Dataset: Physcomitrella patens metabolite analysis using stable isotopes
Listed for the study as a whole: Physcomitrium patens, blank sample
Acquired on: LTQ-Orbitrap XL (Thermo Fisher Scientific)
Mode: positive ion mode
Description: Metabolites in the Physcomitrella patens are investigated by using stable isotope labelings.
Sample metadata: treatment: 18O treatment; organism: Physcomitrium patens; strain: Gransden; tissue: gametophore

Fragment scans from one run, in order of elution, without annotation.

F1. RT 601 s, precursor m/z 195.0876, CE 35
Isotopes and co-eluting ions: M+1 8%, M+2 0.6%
111.1358 3
130.1234 3
134.0718 3
138.0957 35
139.0883 100
152.0876 4
155.0080 67
160.1584 2
168.1806 4
178.1128 17
178.9857 3

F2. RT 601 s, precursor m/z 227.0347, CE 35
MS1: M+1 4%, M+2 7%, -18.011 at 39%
129.0966 2
135.1083 3
153.0658 2
154.9859 29
169.1856 8
173.1355 2
183.1043 5
186.0177 22
191.2268 3
195.0846 3
199.1057 2
206.0735 4
209.0330 100
210.0236 3
211.1026 8
214.8230 3

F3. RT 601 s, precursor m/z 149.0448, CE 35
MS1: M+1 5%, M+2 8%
121.1628 6
131.0866 6
133.0287 100

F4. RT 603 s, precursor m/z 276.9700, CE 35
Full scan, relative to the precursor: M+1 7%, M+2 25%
189.9611 3
200.1972 3
204.8695 100
206.0384 12
221.1753 2
229.8528 3
231.0019 2
235.0053 6
235.9184 12
236.9797 3
258.0545 4
258.9893 5

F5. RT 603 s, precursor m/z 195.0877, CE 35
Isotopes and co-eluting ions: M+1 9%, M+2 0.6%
100.0364 2
130.1603 2
138.1440 40
139.1618 100
150.0450 3
152.0725 4
154.9558 71
168.1522 6
172.9239 4
178.0296 19
179.0072 3

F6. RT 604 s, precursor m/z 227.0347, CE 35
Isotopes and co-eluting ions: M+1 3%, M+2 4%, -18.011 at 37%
134.0910 2
155.0224 24
169.1578 8
181.0437 2
184.8747 4
186.0043 19
191.1709 6
195.0116 3
199.1469 5
207.1405 2
209.0250 100
209.9464 5
211.0073 7
215.8783 2

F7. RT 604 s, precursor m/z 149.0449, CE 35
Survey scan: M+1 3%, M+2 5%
121.1302 10
131.0170 5
133.0589 100

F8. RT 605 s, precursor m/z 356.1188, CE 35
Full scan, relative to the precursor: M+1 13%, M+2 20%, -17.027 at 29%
177.0514 37
337.2000 3
338.0360 15
338.7560 100

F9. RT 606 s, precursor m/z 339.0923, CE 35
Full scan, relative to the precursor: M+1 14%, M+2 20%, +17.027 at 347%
141.1385 6
162.9599 4
177.0454 100
210.1830 6
217.1628 9
257.1227 2
259.1288 2
276.9075 2
279.6914 3
293.1988 3
294.0800 3
295.1474 2
297.0783 3
298.0618 3
303.2250 6
307.7265 2
309.1746 2
321.0978 10
323.0713 2

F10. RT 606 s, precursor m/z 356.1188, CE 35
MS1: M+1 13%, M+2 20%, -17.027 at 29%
177.0510 19
179.0271 16
340.7678 100

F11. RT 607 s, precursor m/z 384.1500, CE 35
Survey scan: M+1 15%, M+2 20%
141.1108 7
177.1646 100
222.0788 6
311.9733 3
337.7047 2
338.6897 12
365.9460 10

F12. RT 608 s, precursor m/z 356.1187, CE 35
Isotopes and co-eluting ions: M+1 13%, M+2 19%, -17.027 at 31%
177.0623 40
337.7566 12
338.7430 100

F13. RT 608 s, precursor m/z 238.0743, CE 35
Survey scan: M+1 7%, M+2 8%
120.0164 2
180.1178 2
202.1099 24
220.0932 100

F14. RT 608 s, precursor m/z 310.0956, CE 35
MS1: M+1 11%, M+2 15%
164.0795 25
179.1120 3
181.0560 100
233.1061 15
235.1233 3
282.0341 2
292.1584 7
293.1751 2

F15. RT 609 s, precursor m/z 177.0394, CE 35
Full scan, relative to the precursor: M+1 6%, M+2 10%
95.0385 8
129.0575 7
131.0753 2
132.9902 31
134.1104 2
136.1239 2
141.1172 100
148.9712 12
158.9964 12

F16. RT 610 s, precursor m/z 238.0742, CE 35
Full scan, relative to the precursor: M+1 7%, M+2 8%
119.9809 2
162.0090 2
180.0918 3
202.0832 29
203.0699 4
220.0930 100
221.0784 14
222.9704 5

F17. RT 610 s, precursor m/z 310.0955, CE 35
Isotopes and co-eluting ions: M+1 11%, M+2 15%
164.1421 26
181.0278 100
233.1911 16
235.1219 3
282.0328 6
292.0269 12
293.1110 3

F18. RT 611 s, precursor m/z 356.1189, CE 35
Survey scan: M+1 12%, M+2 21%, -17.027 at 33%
177.1542 44
194.0619 30
227.2040 2
266.9033 3
268.1220 8
310.0250 5
314.7648 3
337.8179 14
338.8661 100

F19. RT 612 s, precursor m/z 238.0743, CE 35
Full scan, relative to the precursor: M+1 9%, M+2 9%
119.8731 3
202.0313 27
203.1119 4
220.0516 100
221.0785 25
222.2398 4
222.9953 14

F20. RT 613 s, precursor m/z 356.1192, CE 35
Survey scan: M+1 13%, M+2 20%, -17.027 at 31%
176.9948 56
194.0935 53
267.1268 4
268.0400 17
283.9300 3
310.0960 4
311.0000 4
314.1915 3
314.9308 4
319.9772 4
320.7917 3
332.3758 3
338.0894 47
338.8070 100

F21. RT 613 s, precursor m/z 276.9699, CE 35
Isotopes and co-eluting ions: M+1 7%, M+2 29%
190.1164 2
200.2431 3
204.9052 100
221.1966 2
235.7674 12
248.9738 2
258.9418 6
259.8913 3

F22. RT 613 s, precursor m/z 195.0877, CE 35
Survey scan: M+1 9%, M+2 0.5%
111.1259 3
114.1413 2
138.0924 38
139.1024 100
152.1167 5
155.0221 80
160.0855 2
168.0940 3
172.8730 4
178.0652 14
179.1731 5
181.0245 3

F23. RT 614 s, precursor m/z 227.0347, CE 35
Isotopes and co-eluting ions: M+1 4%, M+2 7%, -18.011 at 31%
109.1408 2
113.9038 3
125.0693 3
153.0646 3
155.0466 36
169.1890 13
171.1164 3
181.1145 6
183.1735 4
186.1079 20
191.2110 3
195.1065 6
199.0413 7
206.0029 5
209.0519 100
209.9425 4
211.1140 14
212.0878 2
215.1749 3

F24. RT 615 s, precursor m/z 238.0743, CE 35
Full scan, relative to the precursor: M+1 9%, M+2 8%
86.1234 3
120.1520 3
176.1050 2
180.0979 3
191.0425 4
193.1201 2
195.9653 5
197.0373 3
197.9721 3
202.2144 30
203.2082 4
219.0863 11
220.0908 100
221.0541 47
222.0059 8
222.9998 47
223.9669 4

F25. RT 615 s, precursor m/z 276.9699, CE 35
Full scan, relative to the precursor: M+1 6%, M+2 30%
204.9095 100
221.1622 3
235.0276 2
235.8418 10
258.9504 5

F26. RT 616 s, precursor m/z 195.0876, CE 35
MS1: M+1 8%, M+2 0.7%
114.0780 2
138.0966 33
139.1020 100
152.1612 4
154.9911 72
168.0791 3
173.0652 2
175.8639 2
177.9545 14
179.1536 3

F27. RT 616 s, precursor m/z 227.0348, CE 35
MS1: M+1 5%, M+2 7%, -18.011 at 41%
154.9080 35
167.1360 3
169.0951 8
180.9814 4
183.0366 2
186.0160 16
191.2364 8
195.2324 3
197.0599 2
199.0818 3
206.1504 3
209.0405 100
210.0408 5
210.9727 6
211.9749 2
214.8206 4
215.9773 2
217.8459 3

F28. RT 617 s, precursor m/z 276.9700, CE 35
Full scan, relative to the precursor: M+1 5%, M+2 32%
171.2215 3
186.0548 4
190.0604 2
200.0480 4
203.0260 2
204.9274 100
205.9750 9
221.1436 2
231.0414 2
232.0789 2
235.1165 8
235.9744 9
236.9576 3
244.1501 2
257.8145 4
259.0315 5
260.1001 2

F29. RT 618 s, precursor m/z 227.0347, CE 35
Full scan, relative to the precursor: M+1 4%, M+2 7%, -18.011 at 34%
109.0953 3
155.0123 32
169.1400 9
181.0583 3
186.0319 20
195.0368 3
199.1017 4
206.1038 5
209.0013 100
211.0561 9
211.8304 3
217.9914 4

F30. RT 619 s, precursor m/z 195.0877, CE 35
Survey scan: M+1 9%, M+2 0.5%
111.1236 3
138.1006 33
139.1144 100
152.1882 5
155.0068 74
172.9594 5
178.0011 18
179.1288 2

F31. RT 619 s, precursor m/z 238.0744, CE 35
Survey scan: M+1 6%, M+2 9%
120.0191 3
191.9355 6
193.1835 2
196.9786 6
202.0151 25
210.1565 2
220.0177 100
221.1007 9
222.1444 19
222.9195 64

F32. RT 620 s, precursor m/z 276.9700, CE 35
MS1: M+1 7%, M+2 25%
168.0165 2
186.0755 2
190.1053 3
200.1689 3
203.0677 2
204.8962 100
206.0498 10
230.0505 3
232.0634 3
235.1548 10
235.9518 8
237.0074 3
258.0868 3
259.1005 6

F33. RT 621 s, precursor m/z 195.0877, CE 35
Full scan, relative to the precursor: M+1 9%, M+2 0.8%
124.1355 2
138.1233 37
139.0806 100
152.1657 3
154.9475 67
168.0006 3
173.0170 3
177.9904 17

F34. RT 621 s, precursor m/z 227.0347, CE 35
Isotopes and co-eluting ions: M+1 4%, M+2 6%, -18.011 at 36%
131.1747 2
153.1239 3
154.9865 25
169.0531 8
181.0617 5
186.0632 20
191.0990 3
195.1565 5
198.1800 3
198.9608 10
206.0286 2
209.0142 100
210.1342 5
211.0400 9
211.9834 3
217.8941 2

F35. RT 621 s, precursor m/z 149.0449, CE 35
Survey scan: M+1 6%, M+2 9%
121.1284 9
131.1140 6
133.0164 100

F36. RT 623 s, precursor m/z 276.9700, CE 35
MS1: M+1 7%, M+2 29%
171.1921 3
186.0568 3
190.0663 3
200.1589 3
204.9289 100
206.0615 10
221.1926 2
230.9902 3
234.8620 7
235.9300 11
236.9725 3
258.0848 3
259.0455 5

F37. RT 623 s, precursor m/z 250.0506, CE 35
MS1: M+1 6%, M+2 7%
186.0982 2
208.9809 100
211.0358 3
226.9052 29
232.0207 10
233.9982 7
234.8743 13

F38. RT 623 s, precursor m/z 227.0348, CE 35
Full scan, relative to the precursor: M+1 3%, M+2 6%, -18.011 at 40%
147.0398 2
154.9613 30
166.9146 2
171.0353 3
180.9855 3
183.0100 4
185.9845 22
191.1252 6
195.2063 3
198.9690 10
208.9933 100
211.1809 5
217.7554 2

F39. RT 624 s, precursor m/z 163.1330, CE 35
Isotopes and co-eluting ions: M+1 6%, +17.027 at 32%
55.0098 3
73.1041 3
83.0715 4
85.0624 5
89.1010 100
91.0020 3
101.0649 30
105.0870 7
116.9440 19
119.0571 47
120.1048 51
121.1579 25
127.1133 6
133.1554 7
135.0583 96
136.1767 2
137.0560 6
145.0891 65
146.9960 28
151.1876 10
153.0297 4

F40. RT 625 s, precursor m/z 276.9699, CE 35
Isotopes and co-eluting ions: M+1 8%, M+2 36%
171.0856 3
186.1434 3
189.9812 3
200.0804 4
202.9695 2
204.9103 100
205.9390 10
221.0657 2
234.9884 6
235.9111 10
236.9305 3
258.1901 3
259.0922 5

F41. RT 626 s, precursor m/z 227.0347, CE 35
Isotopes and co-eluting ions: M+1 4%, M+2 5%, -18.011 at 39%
144.0944 3
155.0208 42
169.1648 12
181.0826 3
185.1886 5
186.0758 18
198.0262 2
199.0330 11
208.9893 100
209.8841 4
211.0565 8
213.0463 2
217.9619 3

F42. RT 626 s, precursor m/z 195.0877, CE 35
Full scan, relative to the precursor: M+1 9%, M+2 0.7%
134.1665 2
138.0896 36
139.1460 100
152.1923 3
155.0430 74
168.1652 2
173.0311 4
177.9966 16
179.1344 4

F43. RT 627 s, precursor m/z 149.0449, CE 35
93.1169 2
107.1099 3
130.9817 4
133.0543 100

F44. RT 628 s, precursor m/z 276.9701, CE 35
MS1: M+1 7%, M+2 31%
171.1678 3
186.1058 2
190.0791 3
200.1826 4
204.8792 100
205.9156 10
230.9581 3
232.0824 2
235.1818 9
235.9443 8
237.0328 3
258.0098 3
259.0764 5

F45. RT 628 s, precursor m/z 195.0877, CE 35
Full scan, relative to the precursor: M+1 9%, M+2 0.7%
111.0778 3
138.0854 33
139.0326 100
152.1253 7
155.0311 79
168.1059 3
172.9230 3
177.9935 17
179.1136 3

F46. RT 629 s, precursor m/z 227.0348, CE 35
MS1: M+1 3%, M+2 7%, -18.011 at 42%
154.9227 37
169.0335 10
181.1768 6
186.0513 18
191.2168 9
195.1894 2
199.1520 6
206.1836 5
209.0152 100
210.0420 6
211.0239 10
213.1952 3
214.8105 4
218.0338 4

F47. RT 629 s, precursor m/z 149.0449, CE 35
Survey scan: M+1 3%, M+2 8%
107.0782 4
121.1327 7
131.0781 5
133.0947 100

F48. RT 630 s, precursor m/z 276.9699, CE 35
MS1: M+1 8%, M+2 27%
186.2175 3
190.0196 3
200.1725 3
204.9160 100
205.9988 9
229.9161 2
231.1281 3
235.0242 6
235.9373 10
237.0058 3
257.9784 4
258.9906 6
259.9908 2

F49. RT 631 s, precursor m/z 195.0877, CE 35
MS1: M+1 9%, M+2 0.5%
111.1108 2
134.0878 2
138.0477 36
139.1412 100
152.1065 4
155.0710 76
172.9389 3
178.0752 16
179.1662 5

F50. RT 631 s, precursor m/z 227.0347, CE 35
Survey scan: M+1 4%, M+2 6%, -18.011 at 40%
152.9911 2
154.9612 33
169.1557 9
181.1080 6
183.1396 3
186.0649 22
191.1685 5
195.0335 5
197.0356 3
199.1921 6
205.9910 3
207.0511 3
208.9702 100
211.0814 8
212.0251 2

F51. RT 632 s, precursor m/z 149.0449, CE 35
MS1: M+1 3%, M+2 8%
107.0571 4
121.1639 8
131.0154 5
133.0594 100

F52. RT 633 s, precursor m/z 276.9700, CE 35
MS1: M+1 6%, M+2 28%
186.0443 2
190.0754 3
200.1875 4
203.0183 2
204.9403 100
205.9391 8
235.1640 6
235.8630 8
258.0683 3
259.0760 4

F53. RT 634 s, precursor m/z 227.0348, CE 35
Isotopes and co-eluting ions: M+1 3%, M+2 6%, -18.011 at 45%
114.0888 3
121.0160 2
154.9234 31
169.1161 11
181.0122 4
184.1528 2
186.0392 15
191.1991 6
195.0333 4
203.7790 2
205.9754 5
206.9845 5
209.0369 100
210.1660 6
211.1016 7
212.0038 3

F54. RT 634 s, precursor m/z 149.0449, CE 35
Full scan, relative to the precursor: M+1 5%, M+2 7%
93.0624 3
107.0915 3
131.1250 6
133.0180 100

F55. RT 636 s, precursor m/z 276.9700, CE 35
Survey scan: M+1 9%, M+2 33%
189.9552 2
202.9499 2
204.9897 100
221.2516 2
236.0689 8
259.2162 7

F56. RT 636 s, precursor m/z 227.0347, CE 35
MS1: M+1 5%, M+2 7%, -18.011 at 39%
109.0844 3
114.1313 2
154.9824 31
167.2006 2
169.1082 8
173.0594 3
181.0195 6
183.0151 2
186.0348 17
191.1284 9
199.1554 5
206.0575 5
209.0817 100
210.1349 4
211.1555 9

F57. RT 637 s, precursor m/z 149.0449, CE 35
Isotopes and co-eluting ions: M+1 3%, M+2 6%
107.1020 2
121.1608 6
131.0896 3
133.0440 100

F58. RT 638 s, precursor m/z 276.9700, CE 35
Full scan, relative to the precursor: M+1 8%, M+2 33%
171.2014 3
186.0392 3
189.8292 4
200.1929 3
202.9964 2
204.9372 100
205.9282 9
221.1796 3
230.9706 2
235.2062 9
235.9430 10
236.8426 2
244.1628 2
257.8996 5
259.0507 5

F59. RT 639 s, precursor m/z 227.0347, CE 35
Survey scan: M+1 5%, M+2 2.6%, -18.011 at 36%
154.8933 29
157.0124 2
181.0864 4
185.8225 33
191.1209 6
195.1299 2
199.1913 4
209.0031 100
210.0158 9
211.1702 10
211.9338 2
215.1060 2

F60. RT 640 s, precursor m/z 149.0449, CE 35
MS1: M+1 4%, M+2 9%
93.1306 2
121.1140 10
131.0565 5
133.0275 100
